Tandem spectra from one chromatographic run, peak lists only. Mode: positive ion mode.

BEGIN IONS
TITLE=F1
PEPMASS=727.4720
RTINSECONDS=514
87.0449 8
108.0875 1
117.0909 2
175.1355 2
184.8855 1
203.1276 2
233.1679 1
320.8701 1
337.1011 2
385.2385 1
429.2865 1
521.4103 1
676.4514 1
685.4389 1
704.4744 4
704.9626 2
723.5838 1
724.5226 2
724.6055 1
724.8239 1
724.9916 18
725.1487 2
725.3257 1
725.4974 14
725.8137 1
727.4709 100
END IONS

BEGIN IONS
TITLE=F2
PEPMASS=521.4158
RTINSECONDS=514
101.0704 3
108.0843 4
128.9562 5
135.1181 3
158.9700 3
184.8908 7
188.1476 3
209.1845 3
221.1575 4
254.8780 4
269.1318 3
270.3124 4
319.2231 7
337.0992 4
339.1697 3
352.2006 3
371.2542 4
444.3019 3
451.3511 3
456.5460 4
456.8326 3
480.0238 4
496.3259 4
502.5472 4
518.3531 7
518.3898 5
519.4010 25
521.4144 100
END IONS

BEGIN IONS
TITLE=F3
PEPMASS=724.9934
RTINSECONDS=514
81.0302 18
87.0450 52
175.1337 15
184.8844 21
195.1473 19
301.2016 12
337.1053 21
343.2237 10
349.2756 11
355.2463 11
373.2214 14
389.2543 12
430.9135 10
658.4781 11
661.4333 10
675.4509 11
686.4551 10
704.4689 48
704.9724 18
705.4731 16
706.4758 11
721.5135 26
722.4691 23
722.5240 33
722.5927 11
723.4309 12
724.9965 100
END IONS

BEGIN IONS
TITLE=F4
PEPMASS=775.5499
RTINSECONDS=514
81.0331 14
117.0896 100
158.9636 14
159.1369 22
160.8152 13
175.1317 32
185.1154 16
186.1256 31
215.1399 17
226.9450 15
233.1772 25
273.1872 48
331.2266 26
389.2456 14
389.2827 20
395.2460 14
411.3512 17
447.2969 21
503.3268 16
505.3316 23
693.9858 13
771.5201 27
771.6133 16
772.5208 24
772.5558 21
772.6121 25
773.5485 40
773.6030 38
END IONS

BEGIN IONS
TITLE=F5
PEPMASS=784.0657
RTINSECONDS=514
117.0904 50
135.1195 21
157.1019 30
175.1315 65
186.1261 33
244.1646 37
284.9716 22
331.2045 33
337.1045 30
366.1370 20
447.2917 56
505.3451 23
588.5204 37
623.4045 19
661.4441 30
667.9934 24
679.4636 37
737.4999 22
751.6062 23
763.8518 32
776.5590 25
777.5208 24
780.5312 29
781.4620 25
781.5710 56
784.0599 100
END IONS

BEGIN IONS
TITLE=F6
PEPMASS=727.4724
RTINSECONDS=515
87.0429 6
99.0799 3
108.0853 1
115.0747 1
157.1023 1
175.1323 2
186.1240 1
192.9181 1
200.1231 2
229.1382 1
233.1716 2
235.1681 1
258.1632 1
417.2421 1
420.8778 1
563.3793 1
573.3600 1
675.4391 1
686.4420 1
704.4626 5
704.9808 3
724.5317 1
724.7971 1
724.9967 21
725.4962 13
725.5636 3
725.6335 1
727.4742 100
END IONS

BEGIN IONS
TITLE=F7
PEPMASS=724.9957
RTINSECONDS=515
87.0446 63
101.0690 9
108.0891 11
117.0886 11
175.1216 14
176.1316 10
203.1250 28
226.9504 12
229.1433 12
233.1808 9
258.1655 9
337.1044 12
364.1782 9
385.1662 9
573.5228 8
591.4043 10
646.9617 9
675.4635 9
675.9373 9
681.4744 12
685.4282 11
704.4664 32
704.9820 11
705.4399 9
720.9860 10
721.4807 14
722.4936 26
724.9990 100
END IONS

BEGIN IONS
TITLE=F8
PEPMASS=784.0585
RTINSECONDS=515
175.1293 18
184.8897 23
211.0929 17
233.1770 19
244.1648 27
257.2215 17
271.1501 24
273.1843 34
278.2370 20
365.1433 37
447.3068 28
505.3407 18
588.5336 20
642.3011 17
667.7308 17
679.4792 22
680.4712 17
722.8736 16
735.4307 17
750.5060 17
780.4415 24
781.5580 51
781.5941 45
782.4956 22
782.5418 24
784.0539 100
END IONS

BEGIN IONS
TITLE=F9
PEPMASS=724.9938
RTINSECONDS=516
81.0310 9
87.0441 100
101.0958 8
175.1298 7
183.0599 9
184.8900 14
200.1246 15
226.9487 7
229.1467 10
258.1614 13
279.2328 7
316.2172 7
343.2033 7
401.2223 8
417.2427 8
653.4492 9
675.4556 12
683.4456 8
704.4747 34
704.9710 28
705.4764 17
705.9694 10
721.4854 15
721.5273 14
722.4962 22
722.5814 10
723.4835 14
724.9945 85
END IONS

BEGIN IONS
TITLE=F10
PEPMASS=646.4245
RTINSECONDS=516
81.0306 6
109.1052 6
117.0909 6
133.0839 9
135.0900 5
158.1281 5
172.9757 10
184.8848 6
194.1284 6
206.1317 7
211.0976 5
216.9286 5
227.1248 5
295.1551 7
298.3395 9
313.8462 6
325.2581 8
337.1027 29
396.6968 6
412.2972 7
533.3858 5
571.2848 8
602.3325 5
623.9206 6
643.4437 20
643.9643 8
644.4392 21
646.4307 100
END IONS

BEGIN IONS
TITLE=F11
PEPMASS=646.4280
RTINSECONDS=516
81.0310 5
85.1005 2
128.9388 2
149.0587 3
157.1212 4
158.1228 4
180.1044 2
206.1388 5
235.1532 2
258.1638 3
264.1811 5
334.2037 2
336.9343 2
337.1068 22
338.1068 2
552.2915 3
589.4098 3
605.4161 3
613.4240 3
632.0829 3
641.1319 2
643.4556 5
643.5075 3
643.9524 8
644.3704 3
644.4426 8
644.5073 4
646.4276 100
END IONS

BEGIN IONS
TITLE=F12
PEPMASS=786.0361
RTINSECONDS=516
117.0893 9
175.1372 7
223.1324 5
255.1589 5
273.1842 6
337.1031 6
365.1367 22
389.2447 5
427.3094 5
447.2900 8
505.3226 5
589.5485 4
622.4513 5
676.0954 6
677.4485 6
679.4553 5
749.4288 5
751.8337 5
782.2992 5
782.5869 11
782.8231 4
783.0551 15
783.4904 6
783.5803 26
783.8488 5
784.0667 20
784.5308 15
786.0310 100
END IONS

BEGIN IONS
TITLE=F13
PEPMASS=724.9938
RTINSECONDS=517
87.0444 46
108.0861 23
115.0748 15
117.0890 16
175.1380 20
200.1195 28
226.9564 13
287.1847 13
287.6899 18
287.9094 13
337.1044 21
357.1906 19
371.2377 15
429.2745 19
499.0274 16
686.4316 15
704.4716 17
704.9073 13
704.9854 33
705.4847 19
721.4257 16
721.4905 44
721.9761 15
722.4167 15
722.4623 33
722.5829 13
723.0171 16
724.9958 100
END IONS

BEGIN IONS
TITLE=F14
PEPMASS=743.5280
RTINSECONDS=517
115.0776 33
128.9559 38
157.1236 27
226.9492 37
233.1770 37
337.1000 29
363.9109 32
380.7450 28
467.3112 37
521.4108 33
525.8538 27
612.4344 26
679.4573 31
680.4782 28
737.5112 39
739.5739 68
740.5139 58
740.5806 78
741.4828 100
741.5312 72
741.5805 43
741.9938 34
END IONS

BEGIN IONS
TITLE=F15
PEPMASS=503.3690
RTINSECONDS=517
80.9485 8
119.0857 7
135.1146 8
144.1079 9
177.1607 7
184.8847 24
203.1738 7
217.1426 7
220.0640 7
227.9573 7
233.1450 9
251.0381 7
300.2639 7
303.8292 10
310.8322 12
320.8553 11
337.0987 8
374.9671 9
388.8525 21
391.2155 7
457.2689 20
461.3330 19
462.3562 10
501.3436 26
501.3912 27
501.4354 11
501.8114 7
503.3729 100
END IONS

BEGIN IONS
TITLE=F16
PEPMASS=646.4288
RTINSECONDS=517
99.0782 4
182.1189 2
203.0328 1
205.0783 2
206.1370 3
215.1670 3
219.0656 2
226.9490 2
264.1819 3
293.1821 2
320.2192 2
337.1026 10
358.2382 2
461.3583 2
477.3551 2
536.5903 2
605.4134 3
623.4271 3
623.9294 2
643.0881 2
643.3611 3
643.4618 6
643.9579 10
644.4027 2
644.4575 12
644.5013 5
644.6081 3
646.4290 100
END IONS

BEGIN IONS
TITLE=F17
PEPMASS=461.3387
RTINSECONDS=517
90.9769 14
117.0806 4
123.9420 4
158.9623 4
163.0853 7
187.1389 6
188.1571 5
226.9506 13
226.9747 7
244.8821 5
267.2645 5
269.0715 6
304.2268 5
348.0096 4
375.2719 5
395.2034 5
397.1330 8
441.3359 4
443.3322 14
445.3371 10
458.2840 4
458.3333 6
458.4664 5
459.2819 8
459.3305 9
461.3422 100
END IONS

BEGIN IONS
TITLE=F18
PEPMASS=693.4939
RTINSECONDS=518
87.0458 7
99.0794 5
139.0354 4
184.8909 5
184.9697 7
226.9517 7
239.8082 7
240.8491 6
242.2702 7
286.1739 5
332.0515 5
333.1750 5
341.1633 6
358.2710 4
387.3864 6
409.2195 5
420.8870 10
550.5223 5
557.7614 5
645.4347 5
647.4151 7
657.5233 5
690.4132 9
690.4689 35
690.9683 10
691.4713 53
691.9861 6
693.4913 100
END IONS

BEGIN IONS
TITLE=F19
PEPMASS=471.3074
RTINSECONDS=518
95.0852 3
101.0662 4
111.1147 2
169.1214 3
177.1152 3
184.8768 2
200.9449 14
215.1008 3
226.9566 3
227.1958 3
242.2809 3
245.1559 4
267.2552 3
269.1341 4
278.2647 3
284.8144 3
314.2653 4
337.1032 5
385.1472 2
409.3483 5
427.3492 2
432.9990 3
453.2681 3
455.3716 6
468.3578 4
468.4541 4
469.3686 29
471.3108 100
END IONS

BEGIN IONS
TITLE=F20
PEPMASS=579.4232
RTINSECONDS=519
90.9771 5
101.0688 4
169.0485 4
169.0973 4
171.1025 4
173.1187 4
184.8847 4
261.1120 4
268.1197 4
281.1763 6
295.1531 4
296.9136 4
343.2226 5
365.1339 4
371.2418 4
378.1885 4
397.3137 5
405.3702 4
441.2745 5
539.4105 5
564.6422 5
567.8510 4
576.2585 5
576.3559 6
576.4205 13
576.4930 5
577.4097 32
579.4197 100
END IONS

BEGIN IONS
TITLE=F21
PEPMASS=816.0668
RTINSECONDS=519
101.0899 4
115.0746 5
175.1304 3
184.8889 6
226.9567 10
251.1747 4
325.2180 5
331.2094 3
365.1383 6
409.7706 3
416.3235 3
429.2871 4
447.2840 3
471.3064 4
499.3483 4
554.8879 4
582.8951 4
612.4143 4
699.9692 4
786.5500 7
787.0433 3
795.5584 4
812.5695 5
813.0856 10
813.5889 16
814.1010 7
814.5461 15
816.0626 100
END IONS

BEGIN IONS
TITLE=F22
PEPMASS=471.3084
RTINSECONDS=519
90.9774 5
97.0303 4
117.0455 4
169.1579 4
184.8895 3
205.0451 2
226.9226 3
239.1035 4
252.1242 4
268.9633 4
270.1044 6
276.2227 3
282.2765 3
291.0988 4
336.9420 3
337.0583 3
354.8062 4
361.2212 4
362.1806 4
368.3458 4
385.0797 5
404.3349 3
427.2837 2
453.3392 3
468.3516 8
469.3156 3
469.3644 22
471.3100 100
END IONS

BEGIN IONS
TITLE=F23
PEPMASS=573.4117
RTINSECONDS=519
80.9462 8
90.9750 7
111.0792 14
175.1069 7
191.0721 10
245.1186 8
256.2510 9
261.1240 8
271.1879 7
311.2937 7
316.1616 12
317.1732 99
318.1791 20
319.2003 9
337.1034 24
343.2256 6
423.3633 7
436.3163 10
503.3574 9
540.4192 7
546.2522 9
551.6972 8
570.4548 19
570.9327 9
571.4070 13
571.4434 24
571.4909 7
573.4161 100
END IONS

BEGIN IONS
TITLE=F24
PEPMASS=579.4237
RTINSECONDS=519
80.9462 6
83.0842 9
87.0413 8
101.0554 6
184.8850 19
195.0981 8
226.9458 10
232.9051 6
241.0996 7
265.1749 7
269.1809 6
293.1752 7
295.2255 7
318.1804 9
341.2832 6
349.8576 6
385.3575 8
388.8459 9
397.3015 8
476.3986 8
498.5074 6
511.3619 9
542.4689 6
576.4152 25
577.3398 8
577.4108 55
577.5125 11
579.4223 100
END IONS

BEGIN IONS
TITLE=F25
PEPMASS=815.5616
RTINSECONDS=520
99.0793 2
117.0904 4
175.1342 8
184.8897 2
194.9999 2
233.1734 2
271.1507 2
331.2289 2
380.2431 4
389.2570 4
429.2755 2
438.3037 2
447.2997 2
485.3407 2
496.3218 2
526.3679 2
679.4360 2
778.5179 2
786.5317 2
796.5469 2
811.5671 2
812.3898 2
812.5393 3
813.0867 11
813.3787 2
813.4849 3
813.5890 9
815.5626 100
END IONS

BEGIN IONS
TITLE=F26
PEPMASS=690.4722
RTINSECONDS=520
90.9762 5
125.0442 3
153.0904 2
159.1177 3
218.9197 2
226.9545 9
263.0826 3
264.1749 2
267.1288 3
274.2133 2
363.2649 3
387.2340 3
389.2568 2
482.3802 3
553.0244 2
621.2747 2
623.1277 2
686.7364 2
686.7999 4
687.1285 2
687.4541 5
687.5187 5
687.8055 5
687.9976 7
688.4468 6
688.5297 9
690.4717 100
END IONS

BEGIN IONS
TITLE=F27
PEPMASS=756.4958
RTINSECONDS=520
81.0324 5
87.0438 12
117.0908 7
215.1501 4
216.9257 4
226.9498 11
294.9471 4
320.8597 5
337.1052 51
338.1058 8
365.1290 5
381.1129 4
410.7797 4
415.2443 5
453.2938 5
550.7903 4
601.4371 4
690.5858 7
727.4760 8
733.4888 10
752.5898 4
753.5114 6
753.5671 9
754.0262 12
754.1743 8
754.5117 14
754.5636 6
756.4937 100
END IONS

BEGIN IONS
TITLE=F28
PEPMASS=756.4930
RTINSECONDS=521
87.0437 14
139.0710 3
214.1391 2
243.1553 2
282.8143 2
286.8352 3
295.0925 3
337.1057 37
338.1124 7
343.2108 3
360.1971 3
380.2688 2
587.4038 3
647.3910 3
690.6017 2
733.9867 6
734.4900 3
752.5122 3
752.5643 2
753.4883 3
753.5355 8
754.0263 8
754.1689 5
754.4607 5
754.5116 26
754.6162 3
754.8612 8
756.4954 100
END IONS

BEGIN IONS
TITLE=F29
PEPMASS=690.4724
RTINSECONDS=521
100.0861 4
117.0930 3
157.1217 9
203.1054 3
206.1308 3
216.9235 4
233.0775 4
267.1180 3
351.7143 4
362.9306 3
488.8743 3
556.8420 4
603.9924 3
621.4429 3
627.5009 3
655.4415 8
656.4284 5
661.4819 7
680.4813 3
686.7903 4
687.2463 3
687.4485 7
687.5303 4
687.9573 3
687.9991 6
688.5025 9
688.9144 4
690.4750 100
END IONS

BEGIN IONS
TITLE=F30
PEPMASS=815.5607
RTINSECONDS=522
99.0795 1
175.1271 1
226.9521 1
233.1778 1
273.1965 1
302.2143 1
371.2438 1
387.2398 1
389.2712 1
389.7645 1
409.2705 1
429.2783 1
467.8179 1
496.3342 1
563.3640 1
670.9689 1
679.4644 1
735.4849 1
737.4975 1
765.8925 1
787.0710 1
795.5414 1
811.5768 2
812.5401 1
812.6027 1
813.0847 3
813.5856 7
815.5621 100
END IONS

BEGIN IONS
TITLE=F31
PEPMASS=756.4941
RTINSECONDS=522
87.0449 6
117.0869 1
168.0808 2
185.1531 1
200.1164 1
258.1613 1
319.2370 1
337.1049 16
338.1084 3
365.1446 1
430.3006 2
704.4926 2
705.4846 2
711.9907 1
714.7806 1
724.2507 2
733.4857 5
733.9942 4
734.4861 1
736.1899 1
752.5449 2
753.5441 4
753.5768 3
754.0171 7
754.5225 14
754.6188 1
754.8243 2
756.4937 100
END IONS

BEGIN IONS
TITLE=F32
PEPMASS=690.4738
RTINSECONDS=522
81.0299 2
99.0806 2
100.0844 2
135.1157 2
153.0515 2
158.9650 2
177.1172 2
240.2985 2
289.9131 2
316.2152 2
345.1445 2
415.2358 2
488.7702 2
489.3303 3
556.7556 2
563.4174 2
619.4653 2
644.4462 2
655.4267 6
669.9426 4
683.1060 2
686.4710 2
687.4624 5
687.5392 6
688.4965 7
688.5560 4
690.4732 100
END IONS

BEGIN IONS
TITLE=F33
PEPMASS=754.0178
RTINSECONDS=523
87.0430 48
97.1023 10
203.1280 21
233.1760 12
241.1100 9
258.1626 9
337.0576 8
337.1045 100
338.1014 13
341.1862 9
365.1428 9
467.8176 10
617.6615 8
693.3341 9
704.4746 10
705.4098 10
719.4680 8
733.4908 35
733.9978 31
734.5099 26
734.9895 15
750.6210 12
750.6799 8
751.5129 31
751.5533 30
752.5169 19
754.0139 100
END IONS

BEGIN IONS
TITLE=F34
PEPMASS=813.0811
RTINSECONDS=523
101.0978 18
117.0896 18
158.9700 11
175.1322 23
184.8865 13
186.1272 22
215.1475 13
226.9498 13
244.1655 26
273.1809 44
302.2063 19
389.2514 21
458.8151 12
487.3274 11
505.3419 23
545.3550 12
604.4054 19
669.4521 12
679.4461 12
742.5524 11
804.5751 12
809.5585 29
809.6426 11
810.5480 26
810.6025 23
811.4213 11
811.5808 29
813.0801 100
END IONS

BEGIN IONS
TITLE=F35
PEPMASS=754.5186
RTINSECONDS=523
87.0440 52
117.0903 7
200.1217 6
226.9475 17
258.1655 13
287.1787 17
337.1044 87
338.1058 20
341.1926 7
354.8906 7
357.1892 9
371.2369 10
415.2329 9
419.0278 7
442.3033 7
681.4642 14
682.4846 7
689.9986 7
704.4821 8
733.4921 52
733.9880 22
734.4963 26
735.4803 10
751.4017 7
751.5272 34
752.5182 11
752.5771 13
754.5210 100
END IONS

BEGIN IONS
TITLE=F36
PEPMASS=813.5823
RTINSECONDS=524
87.0457 16
97.0660 18
115.0760 18
117.0921 46
175.1358 48
186.1236 32
233.1721 23
244.1595 25
267.1738 20
337.1036 23
360.2419 20
365.1324 16
371.2426 15
410.2793 18
438.2926 19
447.2871 39
476.3370 21
563.3849 24
583.8863 16
583.9237 29
621.4071 21
670.4507 15
679.4684 15
750.8638 17
795.5126 18
810.6328 19
811.5410 31
813.5850 100
END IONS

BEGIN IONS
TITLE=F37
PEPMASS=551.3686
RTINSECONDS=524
216.9178 4
278.2297 3
295.2231 4
298.3413 4
311.2890 3
326.9825 4
337.0990 5
351.1183 3
362.1281 3
436.3205 3
446.7079 3
451.3661 3
459.7964 3
468.1013 3
481.3661 3
510.4889 3
518.6683 3
537.4089 3
544.7274 3
548.3976 9
549.3630 3
549.4201 6
551.3728 100
END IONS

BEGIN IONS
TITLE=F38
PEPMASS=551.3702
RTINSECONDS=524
101.0974 3
131.0709 3
147.1172 2
184.8918 2
186.1199 2
216.9162 3
226.9528 4
247.8410 3
270.3115 2
277.2108 3
284.8146 3
337.1096 5
348.8905 3
371.2448 3
539.7449 3
547.0588 3
548.3991 8
549.3961 5
549.4196 6
551.3681 100
END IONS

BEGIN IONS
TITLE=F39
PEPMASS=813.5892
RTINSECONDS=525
117.0924 78
175.1308 31
184.8873 43
215.1492 23
273.1893 22
291.2202 23
313.1987 29
331.2062 19
359.1737 19
365.1339 22
380.2409 19
389.2588 29
447.3016 39
554.3696 20
563.3641 18
583.3944 23
621.4177 20
679.4608 29
795.5388 31
809.5543 24
811.5677 20
811.6276 35
812.0700 23
813.5934 100
END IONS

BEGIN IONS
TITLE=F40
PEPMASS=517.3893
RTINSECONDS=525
111.0937 2
114.0604 3
115.0767 3
147.0516 3
148.9353 3
151.1089 2
184.8891 2
216.9231 3
226.9352 4
226.9570 6
233.0786 2
233.1149 46
234.1135 4
235.1282 9
240.2707 2
252.8805 5
261.1497 3
279.2296 3
284.8069 2
305.2091 3
319.1920 3
338.9709 3
347.2152 2
447.9237 3
459.0231 3
515.3558 43
515.4452 5
517.3868 100
END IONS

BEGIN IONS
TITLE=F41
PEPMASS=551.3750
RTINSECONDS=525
90.9746 8
101.0692 6
117.1009 4
120.9882 4
122.1031 4
158.9598 6
184.8873 4
218.9228 4
247.1513 4
298.3470 8
311.2941 4
409.8916 4
536.9249 4
546.7056 6
546.8766 5
548.3763 15
548.4060 17
548.4778 4
549.3696 5
549.4086 11
549.4854 6
551.3700 100
END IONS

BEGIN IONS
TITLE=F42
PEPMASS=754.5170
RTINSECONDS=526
87.0447 37
88.0478 11
157.1317 9
200.1245 14
226.9496 13
229.1350 12
255.1628 9
258.1631 22
304.1868 9
337.1044 100
338.1044 21
341.1913 12
418.1885 9
447.9305 10
473.2665 9
589.3400 11
669.4478 11
670.4542 12
682.4438 11
710.9937 15
733.4912 29
733.9987 29
751.0104 9
751.2081 9
751.4724 11
751.5303 28
752.5677 22
754.5170 83
END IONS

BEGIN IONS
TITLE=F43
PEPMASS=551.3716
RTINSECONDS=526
87.0437 4
107.9661 3
117.0906 4
138.0902 4
157.1020 4
179.0675 3
239.0873 3
247.8295 4
267.1719 4
282.1706 3
298.3480 8
371.2801 4
409.2764 3
481.3861 3
544.0362 3
548.4455 4
549.3177 7
549.4230 4
549.4874 6
551.3705 100
END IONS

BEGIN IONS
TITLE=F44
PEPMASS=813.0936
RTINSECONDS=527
81.0315 18
99.0793 14
117.0896 22
186.1214 12
305.8748 24
329.1981 12
438.2774 12
447.2933 34
467.8128 21
497.8519 14
505.2969 13
611.9453 12
612.4217 11
621.3991 26
641.9224 13
679.4584 27
727.9794 13
737.5043 16
738.5070 13
790.9557 11
795.5432 20
805.5764 16
808.2109 13
809.5677 34
810.6030 29
811.5283 25
811.5798 24
813.0847 100
END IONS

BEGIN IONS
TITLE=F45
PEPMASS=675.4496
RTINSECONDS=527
81.0303 2
93.0726 1
99.0801 2
101.0726 1
101.0971 1
157.1237 3
205.1996 1
226.9560 2
235.1616 2
264.1852 3
299.2581 3
322.2223 1
337.1020 7
357.2764 2
358.2713 2
365.1364 13
366.1436 2
441.3049 2
506.3672 1
537.4977 2
636.4533 1
641.4217 2
671.5187 2
672.4629 3
672.5156 2
672.9858 10
673.4692 12
675.4510 100
END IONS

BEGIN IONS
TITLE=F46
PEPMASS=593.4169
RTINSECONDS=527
101.0701 35
121.0723 11
141.1247 8
158.9650 10
175.0894 10
184.8880 25
226.9572 8
242.0438 11
249.1517 11
252.8759 22
310.3127 9
317.1004 8
337.1063 8
354.9099 11
365.1353 9
388.8523 22
388.9904 10
405.8468 10
456.8413 33
546.3322 9
573.3942 12
590.0342 9
590.3981 19
590.4647 28
591.3856 36
591.4197 34
591.4773 34
593.4179 100
END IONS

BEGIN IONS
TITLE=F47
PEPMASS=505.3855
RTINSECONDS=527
80.9402 5
96.9202 3
97.0662 5
107.9677 4
129.9863 3
184.8586 3
184.8872 20
186.8916 6
213.1111 3
219.0827 4
226.9548 6
252.8745 10
263.2676 4
279.2276 3
320.8552 4
337.1089 4
354.9904 3
377.1917 3
388.8354 3
394.1671 3
415.2329 4
457.2951 3
475.3311 5
503.2202 6
503.2781 37
503.3537 7
503.4107 14
505.3844 100
END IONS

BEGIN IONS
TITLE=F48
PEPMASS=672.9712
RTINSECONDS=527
167.1034 11
171.1292 10
184.8860 14
211.0860 10
226.9590 16
257.1284 10
272.7013 10
299.2534 25
357.2732 12
358.1802 10
380.2676 15
486.3114 12
507.3304 16
613.4052 12
623.4439 11
652.4438 30
655.4371 11
669.4351 60
669.4908 12
669.9343 100
670.4254 31
670.4628 50
670.5916 11
670.9371 30
670.9883 13
671.3752 11
671.4329 27
672.9796 48
END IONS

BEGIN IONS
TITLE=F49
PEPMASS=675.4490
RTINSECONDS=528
81.0716 2
99.0831 3
137.1349 3
209.0723 3
226.9508 3
255.2135 2
258.9437 4
293.1972 4
321.2314 3
336.9286 2
337.1058 13
365.1369 15
366.1379 3
417.2240 3
507.3392 2
538.0496 2
585.4006 2
606.3637 2
635.4496 2
659.4369 3
668.1617 3
672.1019 2
672.4486 4
672.5190 5
672.9752 5
673.4653 23
673.5407 8
675.4532 100
END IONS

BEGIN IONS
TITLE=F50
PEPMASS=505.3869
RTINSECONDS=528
117.0917 4
160.1068 3
184.8862 13
185.8875 3
194.2042 7
216.8929 3
216.9301 3
226.9516 3
255.9718 3
268.8934 3
268.9621 5
275.1167 3
279.2065 4
296.9894 3
320.8676 11
321.8738 4
336.9844 3
369.7863 3
371.1541 4
437.2173 4
457.2798 4
502.0009 3
502.3786 5
503.2311 9
503.2848 51
503.3672 8
503.4188 6
505.3867 100
END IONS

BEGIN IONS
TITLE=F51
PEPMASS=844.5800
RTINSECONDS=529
117.0902 6
226.9530 9
362.9277 5
365.1323 20
618.4238 5
807.9924 6
815.5722 7
816.0624 6
821.7759 5
822.2180 5
822.5692 14
822.9047 16
840.4507 5
840.5178 5
840.8962 6
840.9257 8
841.2335 30
841.4045 6
841.4622 5
841.5710 26
841.6552 10
841.9072 18
842.1086 5
842.2505 11
842.5816 22
842.6490 16
842.9199 6
844.5828 100
END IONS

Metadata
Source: Homo sapiens
Instrument: maXis
Study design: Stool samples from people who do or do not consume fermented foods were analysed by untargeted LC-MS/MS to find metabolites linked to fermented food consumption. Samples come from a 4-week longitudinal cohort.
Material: feces
Title: Danone fermentation study
